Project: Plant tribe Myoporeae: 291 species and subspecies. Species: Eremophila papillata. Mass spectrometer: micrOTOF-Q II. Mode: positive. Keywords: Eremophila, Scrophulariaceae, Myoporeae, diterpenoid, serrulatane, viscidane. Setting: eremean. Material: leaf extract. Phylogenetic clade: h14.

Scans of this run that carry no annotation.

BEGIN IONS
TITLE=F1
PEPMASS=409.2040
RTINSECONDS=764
313.1801 100
221.0813 95
331.1909 92
203.0703 65
314.1831 21
207.0662 16
332.1949 16
257.1176 13
222.0840 11
189.0552 10
END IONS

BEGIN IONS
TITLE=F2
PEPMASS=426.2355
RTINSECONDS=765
221.0815 100
331.1904 88
313.1795 87
203.0715 40
347.1888 29
332.1993 21
207.0611 15
349.1920 14
257.1131 13
329.1790 13
END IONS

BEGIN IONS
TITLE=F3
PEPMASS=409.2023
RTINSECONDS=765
313.1791 100
221.0811 87
331.1899 84
203.0697 62
314.1836 19
207.0648 17
332.1925 17
257.1193 12
189.0538 9
222.0836 9
END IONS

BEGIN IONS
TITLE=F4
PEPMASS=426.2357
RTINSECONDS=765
331.1901 100
221.0797 94
313.1796 73
203.0705 23
347.1835 21
314.1832 20
207.0657 20
373.2046 15
287.1954 14
332.1935 13
END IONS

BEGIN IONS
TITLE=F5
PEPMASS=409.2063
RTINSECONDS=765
313.1793 100
221.0813 92
331.1907 91
203.0709 60
314.1827 20
332.1942 18
207.0658 16
257.1173 13
222.0848 11
189.0561 9
END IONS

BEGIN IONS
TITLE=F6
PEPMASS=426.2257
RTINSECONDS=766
331.1917 100
221.0799 91
313.1766 81
203.0742 23
347.1848 21
207.0663 18
314.1850 18
332.1992 16
257.1194 13
237.0720 11
END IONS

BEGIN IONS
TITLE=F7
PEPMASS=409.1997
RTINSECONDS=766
313.1801 100
221.0812 87
331.1904 86
203.0704 64
314.1841 19
207.0662 18
332.1961 17
257.1183 13
222.0836 11
189.0550 10
END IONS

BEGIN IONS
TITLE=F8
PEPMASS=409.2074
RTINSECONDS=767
313.1794 100
221.0804 96
331.1896 89
203.0704 67
314.1823 21
332.1935 18
207.0656 17
257.1161 15
222.0844 12
189.0563 10
END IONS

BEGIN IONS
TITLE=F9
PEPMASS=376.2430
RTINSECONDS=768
292.1955 100
302.1866 85
293.1886 49
209.1325 36
202.0917 28
272.1712 25
303.1953 24
294.1784 23
297.1783 21
188.1736 21
END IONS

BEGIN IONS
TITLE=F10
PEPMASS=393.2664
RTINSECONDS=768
376.2606 100
203.0673 41
313.1796 39
377.2575 29
204.0676 18
221.0821 17
314.1865 17
257.1190 16
231.0982 9
258.1186 9
END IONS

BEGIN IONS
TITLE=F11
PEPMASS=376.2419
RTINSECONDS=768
302.1850 100
293.1890 71
292.1974 69
209.1295 44
294.1883 37
303.1843 24
314.1740 19
210.1073 15
218.1236 12
258.1027 12
END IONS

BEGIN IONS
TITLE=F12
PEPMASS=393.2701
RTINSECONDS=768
376.2598 100
377.2591 36
313.1806 14
203.0730 12
314.1813 11
221.0827 7
222.0822 6
299.1602 6
331.1940 5
257.1155 5
END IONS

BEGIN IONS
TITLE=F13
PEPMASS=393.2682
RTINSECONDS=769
376.2612 100
377.2590 26
203.0693 10
313.1870 6
221.0802 5
END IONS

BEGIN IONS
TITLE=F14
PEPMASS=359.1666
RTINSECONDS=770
93.0703 100
207.1024 31
231.1024 13
205.0849 13
121.0645 13
189.0905 11
245.1169 10
271.1339 10
217.0878 9
91.0548 7
END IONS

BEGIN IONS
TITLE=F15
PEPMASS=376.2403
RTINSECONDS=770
302.1849 100
293.1870 78
292.2010 69
209.1252 32
303.1884 27
358.2484 19
275.1734 19
218.1292 16
294.1875 15
210.1220 9
END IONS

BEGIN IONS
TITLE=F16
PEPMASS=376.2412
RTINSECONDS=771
302.1851 100
292.2012 61
293.1896 55
209.1291 30
303.1882 22
218.1282 18
358.2495 17
359.2554 12
275.1724 12
294.1934 11
END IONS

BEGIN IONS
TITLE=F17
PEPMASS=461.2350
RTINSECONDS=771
95.0495 100
331.1901 38
203.0686 34
221.0799 33
313.1788 31
67.0550 16
109.0650 12
222.0931 12
113.0578 10
287.2078 9
END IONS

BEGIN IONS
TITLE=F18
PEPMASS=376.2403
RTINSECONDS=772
302.1851 100
292.2016 69
293.1866 67
209.1275 31
358.2528 17
303.1914 17
275.1746 14
294.1929 13
218.1279 9
269.1575 7
END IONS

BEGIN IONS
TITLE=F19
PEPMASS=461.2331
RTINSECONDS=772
95.0502 100
313.1823 38
221.0824 36
67.0534 28
203.0712 26
331.1930 24
113.0617 11
314.1777 10
425.2324 10
332.1945 10
END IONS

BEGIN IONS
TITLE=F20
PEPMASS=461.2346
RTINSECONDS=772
95.0495 100
331.1901 40
313.1763 35
221.0799 24
67.0537 16
203.0696 15
425.2407 9
113.0595 9
314.1769 8
222.0840 8
END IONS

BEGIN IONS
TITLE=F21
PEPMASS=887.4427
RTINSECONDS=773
461.2538 100
443.2390 54
462.2607 31
444.2442 11
425.2264 7
349.1908 6
391.2120 5
409.2141 4
END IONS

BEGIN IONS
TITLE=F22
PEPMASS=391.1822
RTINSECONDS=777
376.2600 100
203.0707 56
221.0812 47
313.1758 31
331.1910 24
205.0855 20
229.0896 10
257.1170 10
207.0661 10
189.0516 10
END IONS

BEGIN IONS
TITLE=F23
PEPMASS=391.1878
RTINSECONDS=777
376.2573 100
203.0700 61
221.0800 48
313.1804 41
331.1904 29
205.0867 22
332.1922 13
257.1257 11
204.0749 11
229.1215 10
END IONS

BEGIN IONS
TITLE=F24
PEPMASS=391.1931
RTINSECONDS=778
376.2585 100
203.0704 73
331.1905 51
221.0826 48
205.0862 39
313.1795 36
229.0868 15
314.1852 13
257.1226 13
217.0859 12
END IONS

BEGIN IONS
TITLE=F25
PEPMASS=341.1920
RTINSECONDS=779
281.1877 100
239.1455 65
211.1203 21
225.1272 20
282.1951 14
183.0788 10
283.1890 7
213.1285 6
253.1604 6
197.1103 6
END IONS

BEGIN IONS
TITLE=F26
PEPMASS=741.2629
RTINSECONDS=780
233.0804 100
353.1375 98
203.0734 52
135.0443 38
173.0596 36
249.1109 29
335.1270 29
354.1402 27
189.0914 26
219.1014 22
END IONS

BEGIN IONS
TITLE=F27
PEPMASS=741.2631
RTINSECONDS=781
353.1389 100
233.0816 88
203.0707 52
135.0446 35
173.0607 30
249.1124 29
335.1299 29
189.0902 26
354.1419 22
219.1014 20
END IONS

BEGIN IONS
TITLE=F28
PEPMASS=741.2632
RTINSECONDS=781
233.0810 100
353.1385 92
203.0703 54
173.0593 38
135.0436 36
249.1116 28
335.1278 26
189.0903 22
354.1428 21
219.1015 20
END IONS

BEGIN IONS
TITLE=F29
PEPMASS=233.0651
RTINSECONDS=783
173.0599 100
143.0484 76
185.0610 65
115.0543 52
145.0639 24
186.0635 21
135.0416 17
117.0690 16
157.0665 13
155.0574 12
END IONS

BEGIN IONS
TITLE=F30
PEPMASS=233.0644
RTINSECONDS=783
173.0602 100
143.0477 87
185.0596 72
115.0549 56
145.0659 50
117.0674 25
135.0436 20
157.0639 15
129.0712 15
144.0507 14
END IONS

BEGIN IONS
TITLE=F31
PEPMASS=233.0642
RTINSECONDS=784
173.0597 100
143.0494 91
185.0595 63
115.0574 33
135.0447 28
145.0656 25
129.0712 24
157.0682 15
186.0686 15
174.0623 13
END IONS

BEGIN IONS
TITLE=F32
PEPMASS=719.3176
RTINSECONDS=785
233.0805 100
353.1397 93
203.0715 56
331.1896 41
173.0594 41
335.1225 36
207.0641 33
249.1126 31
189.0911 30
135.0434 25
END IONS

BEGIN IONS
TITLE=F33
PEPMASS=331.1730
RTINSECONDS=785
189.0555 100
207.0656 62
203.0696 58
229.0844 52
313.1788 49
69.0692 47
247.0955 29
201.0549 27
221.0830 27
215.0722 23
END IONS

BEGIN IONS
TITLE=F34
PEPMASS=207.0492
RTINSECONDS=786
189.0556 100
161.0601 53
105.0704 45
133.0645 40
115.0549 17
77.0374 14
143.0475 12
79.0540 12
93.0710 10
103.0555 7
END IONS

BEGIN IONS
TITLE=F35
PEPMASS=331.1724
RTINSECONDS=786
189.0542 100
207.0659 65
203.0687 61
313.1801 59
229.0875 54
69.0701 37
201.0541 32
247.0948 27
257.1201 25
243.1003 21
END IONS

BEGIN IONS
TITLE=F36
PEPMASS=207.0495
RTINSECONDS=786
189.0549 100
105.0703 74
133.0639 54
161.0606 53
143.0466 24
115.0541 21
190.0563 17
79.0531 15
93.0698 14
106.0728 13
END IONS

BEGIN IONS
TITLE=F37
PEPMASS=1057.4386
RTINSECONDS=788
529.2420 100
530.2416 32
511.2315 22
163.0395 18
531.2444 6
349.2031 5
512.2362 5
END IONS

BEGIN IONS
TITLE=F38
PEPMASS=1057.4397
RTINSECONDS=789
529.2421 100
530.2452 29
511.2323 20
163.0398 18
349.1996 6
512.2324 5
331.1902 4
531.2458 4
END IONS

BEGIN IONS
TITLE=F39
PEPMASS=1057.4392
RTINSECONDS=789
529.2422 100
530.2427 30
511.2309 20
163.0374 19
349.2008 6
512.2321 6
531.2437 5
331.1905 5
END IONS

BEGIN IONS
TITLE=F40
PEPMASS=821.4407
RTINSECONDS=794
375.2167 100
393.2259 55
297.1765 40
376.2185 27
113.0964 24
309.1672 22
315.1932 20
333.2092 19
357.2060 12
201.1255 12
END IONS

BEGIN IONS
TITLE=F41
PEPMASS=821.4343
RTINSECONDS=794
375.2149 100
297.1713 71
393.2276 60
376.2182 36
113.0962 34
315.1888 33
333.2025 26
309.1705 23
357.2046 18
201.1248 16
END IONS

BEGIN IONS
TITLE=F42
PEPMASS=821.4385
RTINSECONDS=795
375.2138 100
297.1764 62
393.2285 51
333.2035 32
315.1875 29
309.1703 24
113.0992 21
376.2199 20
357.2084 18
201.1249 14
END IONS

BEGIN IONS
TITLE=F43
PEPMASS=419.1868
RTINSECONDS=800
219.1003 100
281.1526 79
205.0855 60
309.1495 49
81.0699 45
327.1564 38
369.1722 24
341.1771 22
282.1539 22
225.0890 21
END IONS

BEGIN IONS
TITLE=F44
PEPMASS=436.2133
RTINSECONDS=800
219.1001 100
281.1534 80
81.0699 68
369.1664 66
205.0870 63
387.1782 55
327.1570 54
341.1786 52
359.1844 39
313.1800 38
END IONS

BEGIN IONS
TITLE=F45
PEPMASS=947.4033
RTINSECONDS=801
529.2422 100
163.0370 62
511.2227 38
530.2476 31
419.2033 30
349.1969 24
401.1971 20
387.1793 15
512.2411 14
420.2111 12
END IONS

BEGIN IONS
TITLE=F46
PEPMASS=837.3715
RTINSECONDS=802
419.2041 100
401.1949 67
387.1852 20
402.1976 20
420.2083 16
405.1835 16
313.1751 11
388.1856 9
299.1598 6
341.1774 5
END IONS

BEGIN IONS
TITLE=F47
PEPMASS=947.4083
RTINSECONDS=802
529.2455 100
163.0389 61
511.2313 54
419.2110 31
530.2462 28
401.1973 25
349.2004 20
387.1766 13
512.2394 13
420.1967 12
END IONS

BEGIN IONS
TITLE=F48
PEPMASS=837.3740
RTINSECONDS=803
419.2064 100
401.1947 86
387.1796 39
405.1916 31
420.2107 27
402.1970 27
388.1826 14
313.1801 13
341.1746 7
421.1979 6
END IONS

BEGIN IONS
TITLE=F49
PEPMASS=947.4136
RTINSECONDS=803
529.2435 100
163.0392 55
511.2330 51
419.2076 41
530.2426 35
349.1986 24
401.1972 20
512.2303 19
493.2197 11
331.1847 11
END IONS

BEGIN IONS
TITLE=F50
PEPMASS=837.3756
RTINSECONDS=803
419.2072 100
401.1959 86
387.1783 52
420.2116 31
405.1914 21
402.2027 17
388.1734 14
313.1812 14
359.1811 12
341.1776 7
END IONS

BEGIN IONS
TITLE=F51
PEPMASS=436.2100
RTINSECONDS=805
219.1023 100
281.1588 75
205.0862 65
81.0706 60
369.1706 55
309.1482 48
341.1736 42
387.1791 37
299.1596 36
327.1607 36
END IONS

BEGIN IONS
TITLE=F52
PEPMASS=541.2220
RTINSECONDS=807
163.0387 100
319.1877 17
301.1718 15
219.0974 14
164.0385 10
203.0597 6
481.2500 5
181.0471 5
217.0840 5
231.1063 5
END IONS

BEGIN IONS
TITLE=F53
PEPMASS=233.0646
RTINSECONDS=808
185.0591 100
173.0598 87
143.0497 81
115.0545 53
145.0654 25
129.0678 20
174.0625 14
116.0552 13
186.0641 10
172.0517 7
END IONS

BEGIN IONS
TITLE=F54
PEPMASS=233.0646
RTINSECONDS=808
173.0604 100
185.0584 94
143.0498 90
115.0537 65
145.0649 28
117.0691 22
186.0626 18
155.0562 16
144.0530 13
174.0655 11
END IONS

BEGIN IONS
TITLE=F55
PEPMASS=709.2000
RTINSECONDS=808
233.0806 100
173.0595 59
203.0705 57
135.0443 34
337.1091 23
234.0870 16
185.0585 10
319.0956 9
174.0619 7
338.1197 7
END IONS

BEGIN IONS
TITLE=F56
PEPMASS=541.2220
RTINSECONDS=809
163.0396 100
319.2340 25
319.1888 23
301.1737 17
207.0614 10
219.1066 10
481.2354 8
164.0431 6
187.0379 5
320.1931 5
END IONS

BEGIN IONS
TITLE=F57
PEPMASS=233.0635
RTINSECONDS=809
173.0603 100
143.0495 87
185.0599 80
115.0532 66
145.0627 24
117.0689 14
174.0609 13
129.0680 9
116.0572 9
155.0629 7
END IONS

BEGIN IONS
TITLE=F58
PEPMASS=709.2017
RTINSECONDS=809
233.0809 100
173.0595 66
203.0705 58
135.0443 35
337.1070 34
234.0836 14
307.0975 13
187.0747 10
185.0569 8
319.0925 8
END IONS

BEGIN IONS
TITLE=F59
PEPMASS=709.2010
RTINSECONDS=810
233.0807 100
203.0704 78
173.0601 57
135.0441 44
337.1054 26
234.0832 16
185.0582 9
174.0620 8
204.0704 7
187.0795 7
END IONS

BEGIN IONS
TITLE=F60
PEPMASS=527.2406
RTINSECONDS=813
177.0541 100
163.0391 77
178.0594 14
145.0354 10
509.2208 8
164.0408 4
331.1876 4
END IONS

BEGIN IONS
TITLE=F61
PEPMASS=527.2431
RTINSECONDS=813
177.0542 100
163.0394 42
178.0562 12
145.0289 10
509.2165 9
331.1869 6
117.0302 5
164.0419 4
END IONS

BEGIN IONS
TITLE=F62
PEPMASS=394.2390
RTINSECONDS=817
281.1875 100
189.0910 73
341.2092 63
376.2572 50
173.0953 36
359.2191 32
211.1477 31
299.2071 26
282.1903 22
95.0858 18
END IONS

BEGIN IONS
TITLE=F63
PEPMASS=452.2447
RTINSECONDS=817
281.1896 100
282.1927 26
239.1415 23
341.2107 17
197.1024 11
215.1410 10
225.1286 8
237.1229 8
175.1108 7
281.2726 7
END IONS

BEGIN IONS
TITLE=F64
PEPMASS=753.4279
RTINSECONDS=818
341.2094 100
359.2211 67
377.2311 63
378.2364 22
342.2150 21
360.2197 20
299.2030 12
189.0902 8
399.2141 5
300.2314 4
END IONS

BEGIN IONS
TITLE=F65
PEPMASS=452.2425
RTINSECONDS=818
281.1896 100
341.2135 25
282.1900 21
239.1434 19
225.1264 13
215.1440 7
197.1013 7
175.1112 6
173.0978 6
240.1470 6
END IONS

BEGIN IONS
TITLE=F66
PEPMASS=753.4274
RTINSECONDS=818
341.2104 100
359.2201 65
377.2278 54
342.2169 18
360.2253 16
378.2388 11
299.2003 8
189.0922 5
END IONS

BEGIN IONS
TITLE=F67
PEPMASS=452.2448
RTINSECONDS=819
281.1905 100
282.1950 22
341.2128 19
239.1444 17
225.1297 12
211.1092 8
175.1125 8
313.1754 5
197.0929 5
173.0931 5
END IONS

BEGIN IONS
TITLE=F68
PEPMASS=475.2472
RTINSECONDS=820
109.0652 100
81.0690 32
331.1899 22
221.0806 16
313.1729 14
203.0681 10
127.0739 7
332.2010 7
110.0683 6
261.0934 5
END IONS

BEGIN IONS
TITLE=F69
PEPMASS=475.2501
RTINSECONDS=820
109.0649 100
81.0703 32
331.1876 23
221.0784 13
313.1830 12
110.0689 10
203.0697 10
79.0543 6
332.1934 4
END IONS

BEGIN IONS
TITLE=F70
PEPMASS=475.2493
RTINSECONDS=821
109.0652 100
81.0686 36
221.0809 15
313.1768 14
331.1906 12
203.0703 8
332.1914 5
207.0654 5
79.0541 4
127.0753 4
END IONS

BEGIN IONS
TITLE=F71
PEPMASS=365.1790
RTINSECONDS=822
347.1841 100
219.0625 34
329.1788 20
348.1906 17
237.0726 11
121.0657 11
310.1502 10
327.1653 7
309.1536 7
258.1479 6
END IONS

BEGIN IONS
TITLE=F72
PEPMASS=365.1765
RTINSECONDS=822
347.1838 100
219.0655 34
348.1851 28
329.1755 13
237.0780 8
309.1440 6
220.0763 6
310.1592 5
327.1600 5
231.0627 5
END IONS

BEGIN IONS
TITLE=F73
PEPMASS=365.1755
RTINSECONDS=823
347.1843 100
219.0639 34
348.1922 20
329.1734 15
237.0823 7
220.0652 5
221.0784 5
END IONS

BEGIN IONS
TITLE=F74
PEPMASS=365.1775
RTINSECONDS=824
347.1848 100
219.0658 38
348.1911 18
329.1741 17
237.0737 8
330.1765 5
END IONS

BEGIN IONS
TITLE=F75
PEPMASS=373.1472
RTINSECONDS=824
245.0829 100
246.0881 19
313.1502 17
323.1404 9
259.0967 9
341.1425 9
247.1053 7
285.1130 7
217.0866 6
243.1036 6
END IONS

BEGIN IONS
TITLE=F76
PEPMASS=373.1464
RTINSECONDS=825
245.0822 100
313.1451 19
246.0829 19
247.0916 7
259.0942 7
93.0675 6
271.1328 5
315.1728 4
314.1597 4
259.1508 4
END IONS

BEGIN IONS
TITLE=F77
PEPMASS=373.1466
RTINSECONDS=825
245.0807 100
313.1463 16
246.0886 15
93.0704 6
243.1005 5
205.0859 5
259.0981 5
247.0928 4
END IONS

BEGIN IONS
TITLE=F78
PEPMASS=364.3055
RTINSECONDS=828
347.1846 100
219.0671 37
348.1880 17
329.1740 15
305.2486 9
220.0702 6
237.0768 5
95.0834 4
END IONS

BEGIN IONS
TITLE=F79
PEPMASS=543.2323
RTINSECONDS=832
177.0528 100
178.0569 13
145.0278 11
207.0649 7
189.0507 6
223.0972 4
END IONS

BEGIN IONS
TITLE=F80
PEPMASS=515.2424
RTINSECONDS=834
331.1873 100
313.1803 65
221.0824 50
107.0484 47
479.2433 45
203.0699 17
332.1964 13
257.1163 11
314.1887 11
147.0443 11
END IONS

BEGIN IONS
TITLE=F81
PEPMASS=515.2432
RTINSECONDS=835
331.1891 100
313.1784 85
107.0488 49
221.0838 46
479.2370 42
314.1838 25
203.0689 24
332.1952 22
480.2499 19
147.0445 17
END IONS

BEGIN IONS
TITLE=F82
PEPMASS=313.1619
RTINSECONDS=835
229.0860 100
215.0715 95
230.0883 24
170.0770 11
228.0940 10
185.0975 10
216.0727 10
69.0705 9
167.0847 7
152.0649 6
END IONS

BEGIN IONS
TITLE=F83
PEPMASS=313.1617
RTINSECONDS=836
229.0856 100
215.0709 90
185.0968 22
230.0882 19
170.0696 14
216.0757 13
171.0795 11
69.0698 8
167.0903 8
199.1126 6
END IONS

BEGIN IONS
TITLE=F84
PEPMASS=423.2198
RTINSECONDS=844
331.1931 100
221.0812 94
313.1806 68
203.0670 55
387.2206 29
205.0865 27
314.1783 24
207.0652 22
243.0977 20
405.2273 19
END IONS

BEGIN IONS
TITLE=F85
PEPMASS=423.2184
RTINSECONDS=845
331.1884 100
221.0815 98
313.1790 76
203.0699 57
387.2147 25
332.1886 24
314.1893 24
207.0634 21
222.0830 16
349.1931 15
END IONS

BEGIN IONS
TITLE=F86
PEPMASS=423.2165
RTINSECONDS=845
313.1790 100
331.1887 98
221.0797 94
203.0724 45
387.2176 40
207.0667 27
332.1921 27
189.0527 20
247.0984 19
314.1799 19
END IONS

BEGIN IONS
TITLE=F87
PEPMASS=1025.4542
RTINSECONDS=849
513.2466 100
514.2486 38
147.0451 33
495.2396 24
349.1950 12
496.2396 10
515.2436 9
331.1903 7
495.3092 5
496.3341 4
END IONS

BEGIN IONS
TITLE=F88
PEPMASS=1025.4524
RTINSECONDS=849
513.2469 100
514.2437 32
147.0438 26
495.2356 25
496.2377 9
349.2021 7
331.1871 5
515.2510 5
496.3032 5
477.2068 5
END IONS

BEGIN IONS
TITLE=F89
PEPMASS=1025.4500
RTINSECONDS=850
513.2473 100
514.2509 37
495.2412 26
147.0447 23
496.2509 7
331.1858 6
349.1996 5
350.2081 5
515.2513 4
END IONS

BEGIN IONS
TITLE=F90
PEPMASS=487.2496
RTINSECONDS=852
95.0497 100
297.1928 25
67.0532 11
205.0881 8
281.1045 7
229.1202 7
191.0743 7
227.1482 6
241.1180 6
187.0732 6
END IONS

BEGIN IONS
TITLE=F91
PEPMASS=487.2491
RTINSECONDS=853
95.0498 100
67.0543 21
297.1888 18
241.1219 12
375.2159 10
187.0729 9
205.0864 9
357.2056 9
315.1864 8
298.1873 7
END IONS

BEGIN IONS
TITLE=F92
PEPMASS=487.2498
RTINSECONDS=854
95.0489 100
297.1871 25
67.0529 19
357.2080 9
298.1922 8
187.0709 7
205.0842 6
452.2729 5
241.1279 4
189.0971 4
END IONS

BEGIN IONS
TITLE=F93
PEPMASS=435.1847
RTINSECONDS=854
325.1420 100
297.1495 69
385.1646 59
343.1484 31
221.0816 21
386.1731 19
279.1696 18
235.1000 15
326.1451 15
279.1418 14
END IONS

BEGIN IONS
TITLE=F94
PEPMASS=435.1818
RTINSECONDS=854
325.1443 100
385.1665 92
297.1487 79
343.1479 33
326.1493 22
307.1318 20
221.0805 20
279.1732 19
298.1503 19
403.1782 18
END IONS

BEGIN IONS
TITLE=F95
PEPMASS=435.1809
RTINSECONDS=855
325.1421 100
297.1484 79
385.1638 65
343.1520 27
386.1678 24
279.1756 19
403.1699 19
326.1482 18
221.0794 17
235.0941 15
END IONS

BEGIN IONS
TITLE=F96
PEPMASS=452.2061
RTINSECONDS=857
385.1631 100
325.1422 43
297.1473 35
343.1504 19
403.1720 19
386.1680 16
298.1472 11
326.1485 10
341.1398 9
357.1617 9
END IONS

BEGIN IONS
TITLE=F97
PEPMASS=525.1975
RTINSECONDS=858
163.0379 100
507.2035 35
327.1595 25
345.1729 20
508.2098 18
177.0487 15
490.2230 13
313.1449 10
489.1883 9
346.1713 9
END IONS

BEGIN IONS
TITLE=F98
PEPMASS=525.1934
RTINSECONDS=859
163.0389 100
507.1985 58
327.1559 33
489.1836 25
345.1660 24
164.0441 17
508.2017 16
509.2758 9
508.2693 8
109.1024 8
END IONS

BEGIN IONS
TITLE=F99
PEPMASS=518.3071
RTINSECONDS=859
184.0709 100
104.1062 76
185.0754 13
86.0991 9
184.1714 8
105.1081 7
END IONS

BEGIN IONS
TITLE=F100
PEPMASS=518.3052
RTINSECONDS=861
184.0736 100
104.1075 65
185.0741 9
500.3123 6
375.9251 4
60.0839 4
193.0712 4
END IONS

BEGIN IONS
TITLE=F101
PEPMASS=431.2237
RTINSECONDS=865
95.0480 100
301.1778 83
413.2287 60
193.0851 53
217.0874 38
109.1008 33
231.1040 32
67.0530 28
414.2298 21
113.0606 20
END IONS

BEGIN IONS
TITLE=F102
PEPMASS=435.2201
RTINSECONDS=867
297.1848 100
357.2053 45
205.0856 42
315.1974 33
375.2183 24
189.0914 22
227.1420 21
241.1542 19
298.1847 17
243.1363 13
END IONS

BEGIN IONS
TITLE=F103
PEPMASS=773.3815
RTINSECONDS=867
329.1712 100
347.1797 80
331.1866 50
737.3928 35
330.1721 29
391.2187 25
207.0669 25
738.4008 20
755.3978 20
221.0782 17
END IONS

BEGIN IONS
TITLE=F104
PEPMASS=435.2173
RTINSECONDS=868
297.1834 100
205.0852 55
357.2056 42
315.1953 33
241.1251 25
227.1419 22
241.1508 20
298.1925 18
255.1707 18
375.2169 15
END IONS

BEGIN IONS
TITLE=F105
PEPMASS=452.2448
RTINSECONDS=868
297.1845 100
357.2031 83
205.0873 45
315.1945 41
298.1895 37
375.2197 36
358.2053 20
241.1254 20
241.1583 19
417.2308 18
END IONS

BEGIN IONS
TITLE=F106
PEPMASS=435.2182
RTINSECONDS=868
297.1826 100
205.0863 48
315.1939 39
357.2078 37
298.1869 26
375.2199 22
227.1405 20
241.1264 16
241.1516 15
189.0905 13
END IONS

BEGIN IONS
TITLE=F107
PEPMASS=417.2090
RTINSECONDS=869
205.0854 100
297.1828 55
95.0868 30
227.1403 28
187.0751 25
229.1232 24
185.0890 23
357.2029 21
215.1060 21
206.0888 20
END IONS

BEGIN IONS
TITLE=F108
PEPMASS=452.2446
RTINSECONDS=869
297.1875 100
357.2065 87
375.2174 40
315.1919 37
205.0867 35
417.2243 30
227.1404 22
298.1864 21
358.2091 19
229.1197 17
END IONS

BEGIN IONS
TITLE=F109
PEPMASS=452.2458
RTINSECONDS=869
297.1844 100
357.2047 70
315.1935 35
375.2143 34
205.0847 25
417.2276 22
298.1905 18
358.2114 17
255.1700 12
241.1262 12
END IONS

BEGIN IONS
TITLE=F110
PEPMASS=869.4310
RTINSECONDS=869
417.2284 100
435.2372 61
418.2292 27
436.2373 17
357.2047 6
END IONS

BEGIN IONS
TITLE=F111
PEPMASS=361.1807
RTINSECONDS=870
329.1734 100
330.1796 33
301.1783 28
93.0708 27
207.0994 16
175.1132 13
193.0870 9
121.0647 8
283.2088 8
302.2057 8
END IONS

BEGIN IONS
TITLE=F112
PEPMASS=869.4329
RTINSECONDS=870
417.2269 100
435.2366 59
418.2318 24
436.2399 15
357.2061 7
375.2168 4
END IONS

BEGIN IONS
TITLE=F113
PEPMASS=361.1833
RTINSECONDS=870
329.1737 100
93.0691 45
330.1751 28
301.1779 26
207.1031 26
245.1164 23
205.0831 18
231.0978 15
159.0758 9
208.1048 9
END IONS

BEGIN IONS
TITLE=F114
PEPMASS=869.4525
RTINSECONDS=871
417.2252 100
435.2361 56
418.2361 29
436.2519 17
419.2255 8
357.2035 7
357.2792 6
375.2110 6
END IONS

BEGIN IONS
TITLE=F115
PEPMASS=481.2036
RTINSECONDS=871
163.0390 100
164.0432 25
301.1790 24
193.0851 13
181.0472 12
109.1011 9
319.1926 8
219.0972 8
109.1232 6
221.0896 6
END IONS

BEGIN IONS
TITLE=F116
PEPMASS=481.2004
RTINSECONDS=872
163.0391 100
301.1823 35
302.1803 17
181.0490 12
145.0323 11
231.1075 10
205.0868 9
217.0889 8
164.0449 7
319.1911 7
END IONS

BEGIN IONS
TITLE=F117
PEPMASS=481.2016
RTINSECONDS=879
163.0389 100
301.1831 28
164.0445 11
109.1015 11
217.0872 9
193.0872 9
231.0996 9
302.1833 7
181.0475 7
319.1881 6
END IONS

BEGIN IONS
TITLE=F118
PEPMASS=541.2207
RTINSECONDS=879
163.0390 100
177.0536 46
301.1799 15
481.2181 12
164.0447 8
145.0266 7
193.1354 4
193.0870 4
178.0571 4
END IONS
